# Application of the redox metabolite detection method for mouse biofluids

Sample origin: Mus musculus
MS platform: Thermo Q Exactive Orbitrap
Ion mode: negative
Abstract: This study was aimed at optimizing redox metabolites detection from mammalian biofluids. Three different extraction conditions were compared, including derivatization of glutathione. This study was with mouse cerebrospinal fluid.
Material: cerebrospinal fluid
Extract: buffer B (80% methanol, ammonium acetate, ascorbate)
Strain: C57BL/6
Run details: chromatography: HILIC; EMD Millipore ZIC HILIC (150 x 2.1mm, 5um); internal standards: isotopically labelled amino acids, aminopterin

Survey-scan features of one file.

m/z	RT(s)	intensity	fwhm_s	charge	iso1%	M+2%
153.092	971	2.3e4	17	-	-	-
251.947	971	2.0e4	6	-	-	-
119.050	972	2.6e4	83	-	-	-
166.023	972	2.2e4	83	-	-	-
212.075	972	1.9e4	15	-	-	-
213.143	972	1.9e4	33	-	-	-
169.087	974	4.1e4	91	-	-	-
135.945	974	2.4e4	48	-	-	-
158.976	974	2.3e4	181	-	-	-
207.139	974	1.9e4	8	-	-	-
127.004	975	2.4e4	36	-	-	-
241.036	975	1.9e4	8	-	-	-
234.945	977	2.2e4	15	-	-	-
125.900	977	2.0e4	6	-	-	-
96.978	978	7.2e4	9	-	-	-
157.051	980	1.9e4	18	-	-	-
166.015	981	1.9e4	29	-	-	-
128.997	983	1.2e5	38	-	-	-
118.009	983	2.0e4	24	-	-	-
394.966	984	1.5e5	14	-	-	-
310.902	984	2.3e4	17	-	-	-
147.030	986	9.9e4	23	-	-	-
120.972	986	6.4e4	84	-	-	-
74.994	986	5.2e4	18	-	-	-
93.019	986	2.8e4	14	-	-	-
234.158	989	2.0e4	6	-	-	-
94.977	990	3.6e4	6	-	-	-
228.205	990	2.5e4	12	-	-	-
131.072	990	2.2e4	77	-	-	-
89.026	992	2.3e4	6	-	-	-
90.971	993	1.8e5	8	-	-	-
154.960	993	7.4e4	97	-	-	-
76.970	995	1.6e5	26	-	-	-
117.020	995	1.3e5	27	-	-	-
125.025	995	2.8e4	21	-	-	-
96.978	996	6.2e4	20	-	-	-
74.994	996	5.6e4	26	-	-	-
168.961	996	1.9e4	50	-	-	-
220.147	998	3.8e4	6	-	-	-
306.986	998	2.5e4	5	-	-	-
197.958	998	2.1e4	9	-	-	-
170.997	998	2.1e4	32	-	-	-
163.113	999	2.2e4	27	-	-	-
173.010	999	2.1e4	11	-	-	-
127.004	1001	2.6e4	32	-	-	-
105.056	1001	2.4e4	23	-	-	-
169.099	1001	2.3e4	20	-	-	-
157.051	1001	2.1e4	68	-	-	-
143.035	1001	2.0e4	39	-	-	-
129.092	1002	1.2e5	24	-	-	-
223.134	1002	2.4e4	16	-	-	-
165.997	1002	2.0e4	42	-	-	-
100.986	1004	1.8e5	26	-	-	-
111.009	1004	7.6e4	259	-	-	-
105.019	1005	1.0e5	24	-	-	-
93.019	1005	2.6e4	17	-	-	-
199.134	1007	2.3e4	41	-	-	-
299.045	1007	2.0e4	14	-	-	-
125.097	1008	2.4e4	8	-	-	-
101.061	1010	1.2e5	26	-	-	-
227.072	1010	2.3e4	9	-	-	-
173.010	1010	2.1e4	9	-	-	-
312.915	1011	3.0e4	6	-	-	-
93.019	1013	3.5e4	6	-	-	-
326.188	1013	3.5e4	8	-	-	-
330.923	1014	2.0e4	17	-	-	-
127.040	1016	2.2e4	45	-	-	-
211.134	1016	2.2e4	27	-	-	-
141.056	1018	2.1e4	56	-	-	-
288.887	1018	2.0e4	8	-	-	-
153.092	1018	2.0e4	53	-	-	-
151.077	1018	1.9e4	27	-	-	-
407.903	1019	2.5e4	14	-	-	-
135.945	1019	2.2e4	20	-	-	-
128.997	1021	1.2e5	128	-	-	-
74.994	1021	5.2e4	140	-	-	-
133.066	1021	2.0e4	54	-	-	-
166.958	1021	1.9e4	26	-	-	-
288.895	1022	2.3e4	9	-	-	-
350.871	1024	2.4e4	5	-	-	-
84.009	1025	8.0e4	65	-	-	-
155.947	1025	1.9e4	11	-	-	-
100.986	1027	1.7e5	60	-	-	-
173.082	1028	2.9e4	84	-	-	-
168.013	1028	2.4e4	18	-	-	-
125.025	1028	1.9e4	8	-	-	-
134.048	1030	4.4e4	62	-	-	-
168.962	1030	2.8e4	121	-	-	-
183.103	1030	2.7e4	33	-	-	-
96.009	1030	2.5e4	83	-	-	-
134.973	1030	2.0e4	75	-	-	-
159.067	1031	3.0e4	54	-	-	-
166.958	1031	2.0e4	45	-	-	-
201.114	1031	2.0e4	6	-	-	-
125.061	1031	1.9e4	21	-	-	-
329.925	1033	3.7e4	18	-	-	-
93.019	1033	2.9e4	12	-	-	-
232.937	1033	2.7e4	17	-	-	-
107.050	1033	2.7e4	124	-	-	-
113.036	1033	2.0e4	9	-	-	-
